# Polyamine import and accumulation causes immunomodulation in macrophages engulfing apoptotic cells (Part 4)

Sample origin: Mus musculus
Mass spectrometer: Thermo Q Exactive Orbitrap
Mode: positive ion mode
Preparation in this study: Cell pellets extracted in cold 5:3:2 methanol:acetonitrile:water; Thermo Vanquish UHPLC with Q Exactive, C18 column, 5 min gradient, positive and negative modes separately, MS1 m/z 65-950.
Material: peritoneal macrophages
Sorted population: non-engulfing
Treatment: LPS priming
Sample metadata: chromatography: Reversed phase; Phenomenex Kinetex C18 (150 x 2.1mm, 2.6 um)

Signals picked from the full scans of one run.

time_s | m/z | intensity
108 | 156.990 | 6.1e6
108 | 139.988 | 2.9e6
108 | 111.522 | 2.3e6
108 | 122.547 | 2.3e6
108 | 83.061 | 1.4e8
108 | 172.133 | 9.0e6
108 | 217.191 | 4.1e6
108 | 109.522 | 2.7e6
109 | 83.061 | 1.6e8
109 | 111.020 | 2.8e7
109 | 112.018 | 1.1e7
109 | 76.040 | 6.4e6
109 | 184.985 | 2.9e6
109 | 90.507 | 1.7e6
110 | 83.061 | 1.8e8
110 | 74.097 | 1.2e7
110 | 131.533 | 1.0e7
110 | 132.531 | 4.0e6
110 | 109.522 | 2.6e6
110 | 124.087 | 2.6e6
110 | 158.190 | 1.7e6
110 | 90.507 | 1.6e6
112 | 83.061 | 2.1e8
112 | 163.133 | 2.1e6
112 | 109.522 | 1.8e6
113 | 183.078 | 4.8e6
114 | 74.097 | 7.9e6
114 | 110.020 | 5.0e6
114 | 121.065 | 4.2e6
114 | 139.075 | 2.0e6
114 | 97.076 | 1.8e6
114 | 244.190 | 4.8e6
114 | 226.180 | 2.8e6
115 | 83.061 | 2.2e8
115 | 74.097 | 7.9e6
115 | 84.058 | 1.7e6
116 | 101.071 | 2.5e6
116 | 520.339 | 2.2e6
117 | 214.180 | 1.9e6
117 | 83.061 | 1.7e8
117 | 74.097 | 6.0e6
120 | 228.195 | 4.4e6
122 | 83.061 | 3.2e7
127 | 81.045 | 2.2e6
129 | 100.063 | 7.5e6
129 | 81.045 | 5.0e6
129 | 117.066 | 1.8e6
131 | 76.040 | 2.5e6
131 | 85.040 | 4.0e6
131 | 100.063 | 8.0e6
131 | 81.045 | 5.6e6
131 | 72.069 | 1.7e6
132 | 83.061 | 5.2e7
132 | 84.064 | 2.7e6
133 | 140.082 | 1.4e7
133 | 81.045 | 5.6e6
133 | 76.040 | 2.2e6
133 | 99.056 | 1.6e6
134 | 81.045 | 6.9e6
134 | 84.064 | 2.8e6
134 | 71.061 | 1.8e6
136 | 83.061 | 5.0e7
136 | 100.063 | 1.1e7
136 | 85.040 | 6.1e6
136 | 99.056 | 2.6e6
136 | 72.069 | 2.2e6
137 | 83.061 | 4.9e7
138 | 338.341 | 2.2e6
138 | 85.040 | 4.9e6
139 | 83.061 | 5.1e7
139 | 101.071 | 1.9e6
140 | 81.045 | 8.8e6
140 | 72.069 | 2.0e6
141 | 83.061 | 4.9e7
143 | 83.061 | 5.6e7
143 | 76.040 | 3.1e6
143 | 101.071 | 2.2e6
143 | 81.045 | 8.2e6
143 | 113.071 | 7.1e6
143 | 85.040 | 5.6e6
143 | 99.056 | 3.0e6
144 | 100.063 | 1.2e7
146 | 101.071 | 1.9e6
146 | 85.040 | 7.0e6
146 | 72.069 | 2.2e6
147 | 71.061 | 1.6e6
147 | 83.061 | 5.2e7
147 | 100.063 | 1.0e7
147 | 76.040 | 1.7e6
149 | 99.056 | 3.1e6
149 | 85.040 | 5.1e6
149 | 72.069 | 1.9e6
150 | 83.061 | 3.9e7
153 | 81.045 | 3.4e6
154 | 81.045 | 7.1e6
154 | 83.061 | 4.0e7
154 | 100.063 | 8.8e6
154 | 81.045 | 6.5e6
156 | 84.064 | 2.0e6
157 | 81.045 | 5.2e6
157 | 85.040 | 4.7e6
161 | 83.061 | 4.2e7
161 | 84.064 | 2.1e6
161 | 101.071 | 1.9e6
162 | 100.063 | 1.0e7
162 | 72.069 | 2.0e6
162 | 140.082 | 8.2e6
163 | 99.056 | 3.0e6
164 | 81.045 | 8.1e6
164 | 72.069 | 1.9e6
164 | 83.061 | 3.8e7
166 | 85.040 | 4.3e6
167 | 81.045 | 6.6e6
168 | 99.056 | 3.0e6
168 | 84.064 | 1.6e6
168 | 81.045 | 8.4e6
168 | 282.278 | 1.4e7
168 | 72.069 | 2.0e6
169 | 83.061 | 5.1e7
172 | 81.045 | 9.5e6
172 | 72.069 | 2.5e6
172 | 71.061 | 1.6e6
172 | 100.063 | 1.1e7
172 | 99.056 | 3.5e6
174 | 83.061 | 4.8e7
174 | 85.040 | 6.4e6
174 | 76.040 | 1.9e6
174 | 84.064 | 2.5e6
174 | 99.056 | 3.7e6
175 | 85.040 | 6.2e6
176 | 83.061 | 4.5e7
176 | 71.061 | 1.9e6
177 | 83.061 | 6.3e7
177 | 81.045 | 1.1e7
177 | 72.069 | 3.4e6
177 | 100.063 | 1.6e7
177 | 85.040 | 9.5e6
177 | 99.056 | 6.7e6
178 | 76.040 | 2.9e6
178 | 81.045 | 1.7e7
178 | 99.056 | 6.4e6
178 | 84.064 | 3.2e6
181 | 100.063 | 1.6e7
181 | 72.069 | 3.6e6
181 | 101.071 | 2.6e6
181 | 76.040 | 2.1e6
181 | 83.061 | 6.7e7
182 | 76.040 | 2.7e6
182 | 71.061 | 2.2e6
183 | 81.045 | 1.4e7
183 | 72.069 | 2.9e6
184 | 83.061 | 5.1e7
184 | 81.045 | 1.3e7
184 | 99.056 | 5.5e6
184 | 71.061 | 1.7e6
184 | 100.063 | 1.5e7
184 | 85.040 | 8.7e6
184 | 72.069 | 3.2e6
186 | 81.045 | 1.2e7
186 | 71.061 | 1.7e6
187 | 83.061 | 4.4e7
187 | 72.069 | 1.6e6
188 | 81.045 | 1.2e7
189 | 76.040 | 3.3e6
189 | 101.071 | 3.2e6
189 | 71.061 | 2.5e6
189 | 100.063 | 1.3e7
190 | 83.061 | 6.4e7
190 | 81.045 | 1.6e7
190 | 99.056 | 5.9e6
190 | 84.064 | 3.3e6
190 | 81.045 | 1.3e7
191 | 83.061 | 5.2e7
192 | 105.043 | 2.6e6
193 | 85.040 | 6.0e6
193 | 83.061 | 3.6e7
193 | 71.061 | 1.9e6
194 | 83.061 | 6.1e7
194 | 85.040 | 1.1e7
195 | 76.040 | 2.6e6
196 | 99.056 | 8.5e6
196 | 101.071 | 3.0e6
196 | 71.061 | 2.3e6
196 | 85.040 | 8.3e6
197 | 84.064 | 2.5e6
197 | 81.045 | 1.8e7
197 | 99.056 | 8.1e6
198 | 84.064 | 3.5e6
198 | 105.043 | 2.7e6
198 | 76.040 | 1.7e6
199 | 100.063 | 2.0e7
199 | 83.061 | 7.7e7
199 | 81.045 | 2.1e7
199 | 85.040 | 1.2e7
199 | 72.069 | 4.8e6
199 | 100.064 | 1.1e7
200 | 99.056 | 6.0e6
203 | 83.061 | 6.0e7
203 | 72.069 | 3.7e6
204 | 81.045 | 2.0e7
204 | 100.063 | 1.6e7
204 | 85.040 | 1.1e7
204 | 99.056 | 8.6e6
204 | 76.040 | 3.2e6
204 | 71.061 | 2.3e6
205 | 83.061 | 7.4e7
206 | 81.045 | 1.3e7
206 | 83.061 | 4.6e7
206 | 72.069 | 4.5e6
207 | 105.043 | 1.8e6
208 | 101.071 | 3.3e6
208 | 99.056 | 9.4e6
208 | 84.064 | 2.4e6
210 | 72.069 | 4.7e6
210 | 76.040 | 3.2e6
210 | 83.061 | 9.3e7
210 | 81.045 | 2.4e7
210 | 140.082 | 1.4e7
210 | 113.071 | 1.3e7
210 | 99.056 | 1.1e7
210 | 179.092 | 5.2e6
210 | 71.061 | 3.0e6
210 | 163.097 | 2.6e6
210 | 122.071 | 1.7e6
210 | 95.061 | 1.6e6
211 | 100.063 | 2.4e7
211 | 85.040 | 1.4e7
211 | 72.069 | 3.4e6
211 | 76.040 | 4.6e6
211 | 72.069 | 5.8e6
211 | 84.064 | 4.3e6
213 | 84.064 | 3.3e6
213 | 72.069 | 3.6e6
213 | 101.071 | 2.5e6
215 | 83.061 | 6.8e7
215 | 85.040 | 1.0e7
217 | 85.040 | 1.2e7
217 | 99.056 | 9.1e6
217 | 95.061 | 1.6e6
217 | 81.045 | 2.1e7
217 | 124.087 | 1.7e7
217 | 140.082 | 1.2e7
217 | 76.040 | 3.5e6
217 | 100.063 | 1.9e7
217 | 72.069 | 4.3e6
217 | 71.061 | 2.6e6
218 | 83.061 | 6.0e7
219 | 71.061 | 2.5e6
219 | 83.061 | 8.0e7
219 | 84.064 | 3.9e6
219 | 101.071 | 3.2e6
220 | 105.043 | 1.9e6
221 | 99.056 | 9.2e6
222 | 81.045 | 2.0e7
222 | 85.040 | 1.2e7
223 | 100.063 | 1.5e7
223 | 83.061 | 4.8e7
226 | 105.043 | 4.7e7
226 | 89.069 | 2.5e7
226 | 226.951 | 1.5e7
226 | 110.072 | 1.2e7
226 | 153.138 | 7.8e6
226 | 158.964 | 7.7e6
226 | 294.938 | 3.4e6
226 | 69.046 | 2.9e6
226 | 362.925 | 2.8e6
226 | 210.977 | 2.3e6
226 | 130.097 | 2.1e6
227 | 124.087 | 1.2e8
227 | 101.071 | 5.3e7
227 | 247.166 | 1.4e7
227 | 97.076 | 1.0e7
227 | 125.082 | 4.9e6
227 | 138.102 | 3.7e6
227 | 109.076 | 2.5e6
227 | 144.113 | 1.9e6
227 | 150.127 | 1.9e6
227 | 150.102 | 1.8e6
227 | 69.994 | 1.7e6
227 | 91.505 | 2.5e7
227 | 332.915 | 1.9e7
227 | 140.996 | 1.6e7
227 | 334.910 | 1.5e7
227 | 74.097 | 5.8e6
227 | 184.017 | 4.5e6
227 | 336.907 | 4.1e6
227 | 123.092 | 4.0e6
227 | 165.113 | 2.9e6
227 | 291.889 | 2.3e6
227 | 125.107 | 2.3e6
227 | 322.886 | 2.0e6
227 | 284.910 | 2.0e6
227 | 86.097 | 1.9e6
227 | 162.102 | 1.8e6
227 | 329.918 | 1.8e6
227 | 315.928 | 1.6e6
227 | 111.020 | 1.1e9
227 | 131.533 | 6.0e8
227 | 112.018 | 4.2e8
227 | 132.531 | 2.3e8
227 | 184.985 | 1.8e8
227 | 139.988 | 1.5e8
227 | 111.522 | 9.5e7
227 | 90.507 | 8.0e7
227 | 181.014 | 7.4e7
227 | 226.012 | 7.3e7
227 | 132.035 | 6.4e7
227 | 109.522 | 4.6e7
227 | 156.990 | 4.4e7
227 | 144.982 | 2.9e7
227 | 112.520 | 2.9e7
227 | 133.033 | 2.2e7
227 | 207.017 | 2.0e7
227 | 89.507 | 1.4e7
227 | 182.022 | 1.3e7
227 | 81.521 | 1.1e7
227 | 99.513 | 1.0e7
227 | 132.032 | 1.0e7
227 | 120.026 | 8.6e6
227 | 134.530 | 8.6e6
227 | 188.978 | 8.5e6
227 | 181.988 | 8.0e6
227 | 215.983 | 7.9e6
227 | 185.983 | 7.0e6
227 | 198.017 | 6.9e6
227 | 112.518 | 6.5e6
227 | 143.981 | 6.5e6
227 | 143.959 | 6.3e6
227 | 142.991 | 5.1e6
227 | 113.519 | 4.7e6
227 | 217.979 | 4.4e6
227 | 130.533 | 4.3e6
227 | 98.961 | 4.3e6
227 | 91.009 | 4.1e6
227 | 112.517 | 3.9e6
227 | 174.957 | 3.7e6
227 | 230.005 | 3.4e6
227 | 115.964 | 3.4e6
227 | 100.510 | 3.3e6
227 | 118.028 | 3.1e6
227 | 200.012 | 3.0e6
227 | 121.023 | 2.7e6
227 | 314.942 | 2.6e6
227 | 176.492 | 2.6e6
227 | 134.032 | 2.5e6
227 | 145.954 | 2.3e6
227 | 152.047 | 2.2e6
227 | 190.978 | 2.2e6
227 | 138.541 | 2.0e6
227 | 137.107 | 1.9e6
227 | 142.983 | 1.8e6
227 | 166.097 | 1.7e6
227 | 145.980 | 1.6e6
227 | 160.983 | 1.6e6
228 | 83.061 | 2.4e8
228 | 111.519 | 5.9e7
228 | 167.012 | 5.7e7
228 | 195.993 | 1.7e7
228 | 167.998 | 1.6e7
228 | 94.046 | 1.6e7
228 | 123.049 | 1.5e7
228 | 208.039 | 1.4e7
228 | 108.023 | 1.1e7
228 | 116.524 | 8.5e6
228 | 165.983 | 8.4e6
228 | 330.915 | 5.7e6
228 | 140.951 | 5.5e6
228 | 125.530 | 4.9e6
228 | 89.009 | 3.7e6
228 | 91.006 | 3.7e6
228 | 237.019 | 3.2e6
228 | 180.044 | 2.9e6
228 | 98.014 | 2.9e6
228 | 100.012 | 2.7e6
228 | 126.972 | 2.4e6
228 | 151.035 | 2.2e6
228 | 181.977 | 2.2e6
228 | 95.044 | 2.1e6
228 | 140.985 | 2.0e6
228 | 114.558 | 1.6e6
228 | 102.034 | 2.9e8
228 | 122.547 | 1.3e8
228 | 98.512 | 5.4e7
228 | 102.536 | 2.6e7
228 | 139.018 | 2.3e7
228 | 130.522 | 1.5e7
228 | 90.526 | 1.3e7
228 | 223.988 | 1.0e7
228 | 125.986 | 5.4e6
228 | 312.942 | 4.7e6
228 | 97.992 | 4.4e6
228 | 149.988 | 3.6e6
228 | 102.533 | 3.4e6
228 | 137.037 | 3.2e6
228 | 178.990 | 2.5e6
228 | 99.532 | 1.9e6
228 | 82.023 | 1.8e6
228 | 103.032 | 1.6e6
228 | 110.020 | 1.0e9
228 | 205.017 | 1.2e7
